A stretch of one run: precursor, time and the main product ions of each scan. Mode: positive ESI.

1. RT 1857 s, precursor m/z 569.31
237.1248 208
305.2430 220
335.2358 159
342.2270 251
355.2598 178
359.1778 263
375.1499 212
381.2272 198
394.9138 239
423.0662 239
437.1910 197
439.3199 202
440.3648 279
442.1243 349
442.8954 163
451.0225 203
467.3773 207
496.1554 155
497.4689 206
500.6095 403
501.2537 475
509.1542 194
510.2257 524
511.0552 218
522.3282 238
524.2535 251
524.9760 402
525.4954 448
527.2247 302
533.2236 495
541.1282 516
542.3263 774
550.2128 161
551.3195 819
552.2371 999
560.6251 311

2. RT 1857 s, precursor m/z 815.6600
299.1533 70
328.1206 83
341.3087 91
353.2853 60
360.2859 63
369.2288 279
401.1154 185
418.4296 138
425.9345 117
431.1144 58
454.1653 94
455.4135 144
462.3354 120
476.3357 152
489.5037 253
491.2535 177
502.9821 230
528.9781 97
533.0197 110
536.4300 211
538.2501 167
589.9293 63
619.4897 193
646.5095 122
725.5434 308
747.8227 63
757.6232 999
768.9153 291
771.2054 83
773.2047 581
774.9808 242
775.7808 214
787.0432 125
797.0079 294
797.5794 183
799.3528 251

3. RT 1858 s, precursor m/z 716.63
289.1492 251
338.1389 172
339.9887 230
342.9940 271
369.3637 221
395.2477 167
419.2599 139
446.9399 444
456.4781 193
481.0110 183
500.1468 176
515.3140 189
526.1505 227
531.4445 140
537.5159 276
556.6176 166
568.2692 324
570.3978 999
584.0914 409
590.3636 198
596.6552 485
597.3858 261
598.3749 375
609.5770 206
617.4395 177
625.3817 308
628.9120 185
642.1960 201
653.0285 159
657.3405 194
669.8422 208
673.5707 187
681.4453 241
688.3726 581
699.0831 520
700.0173 578

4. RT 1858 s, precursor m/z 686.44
303.1730 156
369.2859 140
373.1553 161
381.3837 140
384.1579 156
389.1460 237
391.1790 347
413.3263 300
422.1349 155
489.3099 128
507.1584 232
510.6178 228
511.3212 344
547.4225 144
549.9153 292
551.2195 173
558.3084 150
558.9890 257
572.8424 149
574.5504 200
582.6586 144
598.6113 132
605.8795 165
618.0845 527
619.0087 218
622.7513 429
626.8716 203
629.3459 297
631.2512 220
639.5024 404
641.5542 146
642.5805 609
643.2776 180
647.4258 200
649.5028 215
668.2160 999

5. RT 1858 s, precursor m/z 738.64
234.2586 279
321.8442 578
344.1120 288
357.1660 540
389.2140 543
395.2065 741
410.7299 414
429.3880 670
466.4074 328
467.2359 411
503.9151 588
514.8248 254
536.3350 418
545.8263 748
551.2237 520
565.3632 614
577.3918 671
593.5706 325
602.1071 475
611.4531 348
613.2266 420
629.2026 384
649.1996 315
665.3875 368
670.9934 320
675.3415 334
679.0879 999
680.4182 798
682.1512 261
690.9736 743
695.1236 307
709.3290 430
711.5690 268
721.1125 365
724.8268 731
734.7737 532

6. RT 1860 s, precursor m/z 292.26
180.1208 24
204.2197 37
218.1067 42
219.0956 999
229.7640 23
232.1910 38
233.1653 48
246.2379 41
247.2543 52
248.1043 39
249.2022 20
250.0355 22
262.2300 43
263.0298 35
264.1288 62
274.1284 199
275.1967 138
276.0604 20
278.0406 22

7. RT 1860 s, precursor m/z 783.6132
319.9264 199
355.3341 222
362.1680 259
365.0634 261
367.2973 326
386.2476 218
405.2188 305
416.4750 330
420.7614 478
421.9964 713
423.9381 284
444.4932 224
463.3162 318
473.9084 296
479.4258 366
492.1018 243
496.2702 225
567.0206 292
581.7472 242
583.4922 343
635.3936 384
646.5018 556
648.8157 362
653.3732 199
668.4487 238
698.3051 306
703.7617 425
707.5616 274
714.6252 359
721.4293 200
737.2241 427
738.2674 348
748.2261 208
755.4500 324
765.5853 999
766.5287 469

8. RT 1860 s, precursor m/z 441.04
241.1191 119
254.1314 109
265.1368 107
286.1088 88
295.2569 79
337.2242 110
339.1443 83
340.4219 83
350.1331 108
356.8544 95
358.1894 127
365.2850 105
369.0671 196
370.2346 79
372.2489 109
372.9773 213
376.7499 100
378.4161 122
380.1492 83
381.1102 257
382.1191 250
383.1595 83
384.1961 116
387.2116 125
394.1625 134
395.1703 130
396.0808 154
397.1856 235
398.0449 227
403.8288 103
404.3292 90
412.2184 261
413.2093 152
422.1517 757
423.2025 999
424.0189 175

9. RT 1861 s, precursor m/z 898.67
287.9513 163
396.2375 409
399.1165 96
429.4688 139
435.2846 298
476.8615 152
504.3593 95
505.0519 110
537.2500 42
553.1625 197
554.5305 126
569.5473 837
604.4136 163
615.5000 45
620.6342 331
622.0851 278
641.6165 304
696.2944 190
784.0570 267
787.2824 106
830.0657 212
830.7186 355
834.4310 826
837.8953 310
839.3685 723
854.3264 373
879.3177 389
880.1072 999
881.3864 502

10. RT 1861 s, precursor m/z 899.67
376.1230 11
407.3731 27
447.2099 29
483.0412 35
499.3605 22
509.4484 48
547.3253 59
552.9811 37
575.7222 113
605.1120 39
613.2856 18
616.5000 6
635.6132 24
652.1733 98
681.2096 22
686.2579 70
717.3428 44
737.5804 45
744.6602 71
762.7469 50
772.8928 54
784.5983 51
797.4770 68
813.9158 78
837.5016 39
853.1711 125
856.4245 58
863.5403 116
880.9152 56
899.6588 999

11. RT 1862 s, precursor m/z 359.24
133.8850 92
136.0481 59
146.1590 69
172.9926 60
198.9929 51
211.8503 78
219.8054 56
222.0994 98
233.0908 57
245.1512 47
247.1747 62
259.0153 46
269.2409 81
271.2641 49
272.2787 122
287.9188 51
295.1755 74
298.2482 47
299.2492 106
300.1795 219
301.0726 84
302.2071 51
303.0465 69
314.1770 276
315.0194 204
316.1872 127
317.1588 54
327.0107 61
329.3156 71
330.2938 88
331.1439 148
332.3923 137
340.3606 57
341.1470 999
342.1924 549
343.9176 143

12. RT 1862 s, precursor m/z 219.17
120.9612 20
134.9302 28
145.0877 26
147.9736 25
160.1482 24
160.9368 73
162.1254 36
162.9805 40
164.0097 35
170.1506 44
172.9769 22
174.0892 73
175.1633 49
176.0678 68
177.0412 86
177.9536 51
187.9746 25
189.0806 89
191.1573 126
201.0970 127
202.0965 199
203.1119 999
204.0334 26

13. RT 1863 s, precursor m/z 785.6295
312.2404 168
340.2078 98
344.9489 236
403.1633 554
416.3275 160
435.1845 109
450.1629 348
463.1755 268
484.0952 240
489.2760 538
493.0408 177
498.4500 232
504.4108 281
507.9672 269
557.2902 163
581.4199 125
600.5281 139
613.9668 231
626.6437 189
629.3979 205
639.4756 264
650.3245 290
678.4447 180
683.2402 999
703.5045 115
705.0715 305
720.0074 168
723.8451 167
725.1985 216
726.1537 722
728.2176 214
738.6133 108
741.4722 205
743.2845 418
744.5936 163
767.5425 451

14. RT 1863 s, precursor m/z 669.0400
268.1992 446
307.0937 207
326.1236 249
334.2297 157
340.9612 306
357.2244 183
376.0864 167
377.1943 174
378.4191 189
388.1748 173
395.2200 265
409.8877 169
451.2603 173
458.1304 173
476.2232 228
495.5930 230
509.2527 183
514.3298 222
520.2812 354
532.8154 226
541.3655 439
542.9885 254
549.5739 182
552.4868 164
573.0574 215
596.9852 164
598.3306 210
600.8217 680
610.3917 234
623.0869 480
624.3148 501
625.2641 162
626.4827 621
641.4335 214
650.5059 999
651.3121 918

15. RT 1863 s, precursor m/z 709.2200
265.2701 140
320.9766 81
329.1790 253
386.2603 80
395.2986 145
408.3001 81
433.2084 81
461.2297 120
466.0652 59
505.2953 97
508.5093 82
518.9941 166
520.1418 91
521.1963 126
532.0663 82
533.4261 56
540.0667 112
549.0704 71
551.0939 72
558.3083 72
590.6650 73
608.1684 90
641.0792 285
647.4171 70
648.4182 65
650.5204 119
651.4301 163
663.3084 999
664.4395 598
665.4902 91
673.0919 189
679.1572 198
690.6508 87
691.3446 230
692.3470 304
693.7013 56

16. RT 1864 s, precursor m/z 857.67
349.2897 157
357.1129 154
366.1277 151
373.2357 271
404.9591 163
407.4137 685
408.8928 252
412.9984 202
427.2441 342
451.4481 855
465.2293 748
473.2002 174
497.1448 291
503.2480 189
507.3375 209
511.2859 161
516.9332 290
540.9659 290
547.1471 227
667.6107 166
672.4025 258
725.3711 613
729.8251 204
736.4181 294
748.8853 436
757.5008 815
771.9478 281
788.4189 999
789.0566 383
789.9202 158
800.1238 412
810.7912 370
814.9930 318
815.5361 571
828.6688 216
838.8487 523

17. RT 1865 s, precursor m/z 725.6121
335.4131 101
347.2564 40
362.1996 41
373.2455 46
397.4273 107
398.3974 53
430.9999 999
435.3246 40
445.2985 98
448.8674 56
461.3020 86
469.1612 56
472.1935 145
473.1000 95
537.1401 43
553.7304 42
568.4395 31
585.3916 43
588.3765 36
593.2001 34
609.3405 36
614.2823 52
651.3904 51
656.9828 45
658.0118 49
662.2107 58
664.6453 46
678.8458 76
681.0986 46
681.8214 78
682.4492 33
684.3909 66
689.9963 68
697.5450 173
707.1838 75
707.7036 64

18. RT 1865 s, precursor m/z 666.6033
196.2254 197
234.0139 156
302.2018 145
354.2475 156
357.1099 131
360.2122 252
372.1387 191
418.3044 149
431.4315 261
433.5325 142
453.9966 216
456.7542 237
475.3043 145
481.0757 428
483.0038 220
486.1446 249
519.4468 142
520.9501 502
538.2480 287
576.5034 233
581.2908 250
598.2191 287
598.9711 209
602.2675 200
603.3103 249
605.4064 139
606.3401 409
608.2232 170
609.4741 657
618.7516 152
620.4645 342
622.5726 315
634.5089 455
642.8203 223
648.3246 999
649.3864 635

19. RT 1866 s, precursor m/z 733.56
275.1143 198
277.0499 329
296.0792 224
310.1481 247
311.0537 242
319.0184 269
325.9974 263
349.0165 230
378.9998 218
386.1629 301
387.4265 742
393.1460 211
399.1989 223
400.3671 316
403.0071 423
443.2375 230
453.2254 698
455.1853 337
514.3434 214
526.9830 428
538.2773 861
562.0952 253
571.1508 271
587.5821 572
596.7313 210
635.1356 556
663.3475 225
664.8630 197
665.4042 390
673.5231 465
675.1247 380
687.2429 514
689.3484 540
691.4484 398
715.4540 999
716.0709 194

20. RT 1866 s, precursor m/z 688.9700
279.8232 290
289.1637 167
343.2818 186
361.3980 246
364.2045 300
380.1591 422
394.3070 312
413.0770 284
416.4055 357
449.3002 161
454.1432 171
471.1540 310
499.0445 198
500.1405 173
516.4072 257
539.2861 195
551.2031 441
561.4251 208
563.3277 277
573.3760 275
597.2313 257
603.1302 187
604.5015 245
606.3435 245
619.4188 229
627.2579 236
629.1332 166
641.9652 224
644.3287 435
644.8972 377
645.4710 607
655.9005 200
658.3284 397
660.4709 273
670.4329 964
671.5169 999

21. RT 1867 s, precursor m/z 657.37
243.9236 21
360.2316 46
369.2558 28
387.1890 49
457.1932 19
459.1609 17
476.1490 30
491.0350 21
495.7190 29
501.4265 34
525.3639 57
528.0869 37
540.3112 20
557.0129 24
567.3619 44
568.2043 43
571.4944 41
572.9883 58
582.2543 38
586.5935 17
589.2191 46
594.5595 23
599.3447 78
611.1087 66
612.1490 29
613.4713 85
614.4347 31
621.4709 87
627.3900 27
628.4118 56
630.5064 19
638.2662 90
639.0618 104
639.6580 59
641.2994 92
657.3719 999

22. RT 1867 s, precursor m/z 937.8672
457.5300 243
473.2012 319
498.5370 238
522.1461 549
539.4939 548
549.0909 518
561.2880 318
565.3718 257
575.1769 345
629.1317 201
653.6182 290
657.5407 525
679.1299 847
681.3425 660
706.3925 479
822.5151 999
827.3244 338
840.5164 837
852.0144 505
873.0285 507
879.1591 715
891.8629 263
905.3633 509

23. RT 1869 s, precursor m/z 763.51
231.0520 312
287.9522 293
337.1633 222
346.9474 329
349.1992 175
367.1108 229
385.1959 601
397.2893 587
403.3346 366
406.4128 236
408.1737 196
416.4103 306
423.4501 219
426.0532 410
493.9533 316
502.5777 256
509.3086 427
510.3272 274
530.2996 371
534.4928 764
571.2422 225
573.2640 306
590.9471 792
613.3703 261
615.2284 492
622.4368 304
633.3725 240
668.2046 204
680.7570 203
692.4728 434
695.4222 738
705.3397 342
709.0347 186
718.9592 999
745.7045 284
746.2491 226

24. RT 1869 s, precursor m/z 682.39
291.1763 158
323.9529 180
360.3818 214
363.1747 701
373.9249 227
380.2016 399
382.4655 182
427.5098 162
446.3418 340
457.9041 419
503.4480 197
509.4250 368
515.2598 585
520.0699 354
533.0677 235
535.7718 312
537.3318 339
549.3196 217
557.1035 230
559.4269 268
569.5717 383
593.7800 174
611.4767 293
612.5842 531
614.1146 171
618.4273 152
621.2469 423
623.0837 999
625.1521 606
635.5944 382
636.2573 812
637.5085 420
638.3453 265
655.6841 254
664.5719 327
665.3361 337

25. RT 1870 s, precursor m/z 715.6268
257.3254 179
276.0937 144
310.9995 108
319.2967 77
341.2073 95
349.3521 206
379.1072 232
383.2520 84
413.0783 113
418.0912 102
480.5060 90
491.4712 153
498.2578 153
499.8460 132
501.4477 124
502.1458 84
525.6363 135
569.4634 180
588.1209 109
590.4823 102
595.2913 209
596.3157 247
599.2589 125
647.2502 242
649.5389 80
652.5232 130
655.5992 190
657.3089 494
658.6893 256
669.3101 129
669.9835 92
671.4183 97
672.2520 138
683.4927 154
687.4374 205
697.2920 999

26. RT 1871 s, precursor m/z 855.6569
254.1667 62
317.1181 178
337.0833 118
357.9731 227
395.2889 310
422.1481 428
434.2780 325
443.5319 416
460.1667 72
465.6565 410
472.3002 641
483.1944 318
490.2054 302
507.0876 503
518.1667 58
524.6262 394
542.3638 350
548.0818 475
549.4725 610
563.3957 766
608.5037 631
639.3015 164
640.2295 574
652.4017 438
656.4498 331
682.2953 167
683.2379 955
686.0834 75
695.3834 253
709.9579 290
720.0278 313
728.4020 938
765.5000 95
810.4562 423
811.8035 270
812.3263 999

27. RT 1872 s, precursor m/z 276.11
121.9823 47
144.0334 74
145.0072 57
159.9200 53
173.9528 60
175.0523 97
176.0397 78
186.1156 47
188.1179 47
189.1862 89
190.1680 115
191.0261 75
192.0544 57
199.9784 45
202.1802 115
202.9898 85
214.1298 51
215.2527 97
216.1706 261
217.1518 160
219.2742 49
222.0570 55
229.1116 50
230.2616 152
232.1096 78
233.1350 128
233.9491 321
235.1920 55
237.3000 54
244.2565 109
246.1846 52
248.2047 223
257.2932 144
258.1065 999
258.7614 101
260.7125 89

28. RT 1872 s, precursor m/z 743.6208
285.0281 153
302.2481 130
339.2503 272
366.8927 258
367.9492 131
368.8670 248
375.1354 211
398.3139 262
405.1619 251
433.8390 146
435.5334 138
437.1413 229
480.0829 154
489.1641 324
516.2509 183
528.4124 541
543.7983 233
570.2515 217
575.9080 216
582.3061 188
591.2222 248
611.1979 274
656.8289 177
673.1794 164
676.8494 215
686.2275 203
689.5621 298
698.1793 169
700.2067 323
701.4119 252
708.7007 276
715.8031 538
716.5343 236
726.2650 999
727.0447 695
728.5036 308

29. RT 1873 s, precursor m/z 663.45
256.0492 45
302.0705 46
327.8432 45
341.3162 53
386.0055 28
401.3067 30
413.3690 45
414.8541 26
415.9025 38
430.1028 28
463.2648 41
491.2997 30
492.0863 29
494.9626 59
510.4894 30
517.3506 38
535.6700 30
537.2371 29
540.2832 30
544.8071 36
547.4105 38
548.1297 29
551.1606 335
553.3784 52
569.3764 41
575.8925 48
577.3726 41
579.3013 40
595.1370 117
602.5197 30
604.3848 160
607.2319 999
617.1414 35
619.4204 145
620.5626 42
645.3528 105

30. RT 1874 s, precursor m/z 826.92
336.3242 415
348.2802 133
369.2813 125
421.3630 421
428.3734 238
450.4168 371
459.6884 510
485.1831 401
502.9492 177
507.3214 529
516.2070 189
519.2932 240
522.8680 130
540.3796 247
558.9048 280
560.8842 132
567.2087 242
593.5378 336
596.8385 953
622.2463 737
640.2830 241
680.2873 169
681.5568 481
684.3502 802
690.8995 999
710.1258 307
713.6667 88
747.3159 382
765.0743 280
766.5175 555
767.1136 371
769.8674 403
780.0310 369
782.6978 293
783.7500 99
809.4816 498

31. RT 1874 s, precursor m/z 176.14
71.9619 67
81.0079 75
84.0270 44
96.8942 94
109.0119 251
120.0085 946
121.1175 161
132.1205 75
132.9931 69
133.9908 429
134.8772 999
136.1176 426
145.8880 137
147.1930 57
148.0094 435
149.1050 235
154.9505 83
158.1594 125
159.0747 667
161.1684 344
167.0265 90

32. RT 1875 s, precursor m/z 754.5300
296.1725 279
374.0811 205
379.1187 140
385.3620 122
392.1926 318
397.0607 133
411.0100 122
429.3108 153
430.2533 135
467.1761 122
505.1488 134
507.2571 219
521.5733 297
541.4236 96
571.2283 226
594.3619 151
618.3645 96
634.5549 122
635.0688 142
644.1685 149
649.8127 105
656.3181 101
669.7371 217
673.0863 130
673.8214 97
686.4982 461
695.2708 999
695.7998 681
697.2238 141
709.4469 250
710.4072 373
716.4078 182
718.1736 516
726.0322 158
727.4711 125
736.4322 578

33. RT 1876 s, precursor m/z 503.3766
191.0596 74
193.0655 127
207.0862 93
248.1129 88
268.0102 66
271.2133 80
298.7414 71
302.0286 130
315.1852 75
329.2634 60
331.3667 91
336.3870 67
342.8230 92
353.1160 71
365.3770 102
366.1165 80
375.2352 221
393.4771 57
427.2259 66
429.0819 151
431.2205 100
435.2422 77
439.8882 99
447.2494 62
458.1125 294
459.2218 197
460.1140 188
461.2828 309
467.2130 77
471.2223 96
472.3721 63
475.1472 181
476.3334 81
485.1798 999
486.2120 385
487.2994 717

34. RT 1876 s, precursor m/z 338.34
111.0011 38
135.0390 27
149.1151 46
163.1592 56
175.1727 26
184.0473 35
191.1400 27
201.1234 32
211.1733 24
212.0787 70
218.1812 30
226.1782 60
240.1152 85
242.0784 32
254.2487 64
265.0898 28
267.3166 26
268.2611 88
278.1859 55
279.1574 74
280.1333 70
281.1225 29
294.2318 50
295.1741 82
296.2157 72
297.0753 65
302.2270 24
303.2562 482
306.2748 33
308.1688 25
308.8528 27
310.2256 110
311.2172 62
320.1598 259
321.2631 999
324.2230 81

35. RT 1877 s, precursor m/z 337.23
166.0896 74
187.1476 71
210.1406 68
235.0981 64
237.1390 71
237.9142 63
239.0236 124
248.7986 93
250.1111 70
255.1095 107
258.0534 127
262.8715 97
266.0297 92
267.2029 64
268.0632 103
277.0789 282
278.1195 465
279.1596 195
280.2007 192
281.2385 195
288.1902 113
291.9683 253
293.2726 129
294.1681 130
295.2512 284
296.2043 124
301.3377 292
302.2068 78
305.0861 75
305.9381 73
309.3616 429
310.2400 180
319.1622 999
320.1242 863
321.1991 97
322.9645 92

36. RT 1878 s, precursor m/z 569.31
247.1135 108
281.1171 145
283.0669 142
285.0211 255
323.9717 126
337.3339 159
342.1649 107
344.7320 126
353.0417 152
366.1360 168
369.2829 134
379.1104 293
387.1381 169
404.9243 98
413.3977 126
432.8885 103
437.4873 133
441.4968 119
457.2705 226
473.3219 133
481.3839 114
484.4236 119
492.3058 96
496.3245 196
507.3604 241
508.3130 201
515.5851 106
523.2438 115
524.2646 469
525.2963 576
533.2378 372
538.6817 106
542.5711 170
550.1337 284
551.2831 999
552.1552 522

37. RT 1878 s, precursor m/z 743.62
260.3095 95
263.1151 105
298.2502 113
301.0843 205
331.3417 110
332.1403 131
407.2441 103
427.8929 143
431.3635 94
443.1256 139
469.5553 103
473.0667 137
475.3660 76
511.4588 255
531.1751 87
535.1010 93
552.4921 81
563.5099 250
564.3109 146
566.7343 195
569.4730 124
582.2700 101
601.2538 105
615.5015 234
664.1843 161
683.5297 416
686.6863 304
687.4258 211
696.7265 79
697.4656 126
700.6549 82
707.2311 97
716.2013 123
723.5326 80
725.2517 999
726.0707 165

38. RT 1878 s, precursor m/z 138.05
56.0270 57
82.9613 113
84.0545 51
93.9396 98
95.0330 99
96.0370 689
96.9817 999
109.1109 227
109.9343 301
111.1285 769
120.0749 93
121.0985 131
124.0922 120
125.9223 220
130.0286 115

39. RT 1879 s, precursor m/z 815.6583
333.3340 170
371.0422 136
389.3960 101
399.0683 73
405.3221 101
423.1169 177
434.2391 96
436.3993 124
444.4297 132
455.2848 85
469.1184 75
471.5081 91
482.3839 106
482.8896 126
485.3470 75
491.3761 138
501.5346 100
519.3771 79
524.8438 70
597.0474 133
610.2559 73
642.9261 92
655.3062 224
675.3484 205
687.2709 252
697.3907 91
718.3836 110
726.1127 77
749.8439 122
755.4314 430
757.4232 999
769.7961 110
770.7180 71
773.3151 860
797.7591 232
799.4714 210

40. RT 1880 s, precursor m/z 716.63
254.9013 203
257.1037 365
272.2538 727
279.1591 242
307.3169 296
317.1648 177
354.2248 340
366.1476 419
375.2160 571
380.7496 259
445.1120 421
461.3630 443
463.3167 366
482.1243 191
504.2509 198
525.9467 434
531.2159 169
556.9046 360
562.1167 292
565.9815 536
570.5630 211
608.3416 290
637.1787 358
642.2505 406
648.7372 327
657.0436 999
658.6163 309
670.4471 279
672.2609 441
673.0768 326
673.6182 271
674.7843 255
680.8404 343
698.0267 667
698.5823 252
699.4009 243

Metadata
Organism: Spheciospongia vesparium
Mass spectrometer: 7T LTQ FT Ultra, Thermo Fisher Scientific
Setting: near-shore hard bottom reef
Method: reverse phase LC, positive ESI, FT-ICR
Treatment: exhalent seawater
Material: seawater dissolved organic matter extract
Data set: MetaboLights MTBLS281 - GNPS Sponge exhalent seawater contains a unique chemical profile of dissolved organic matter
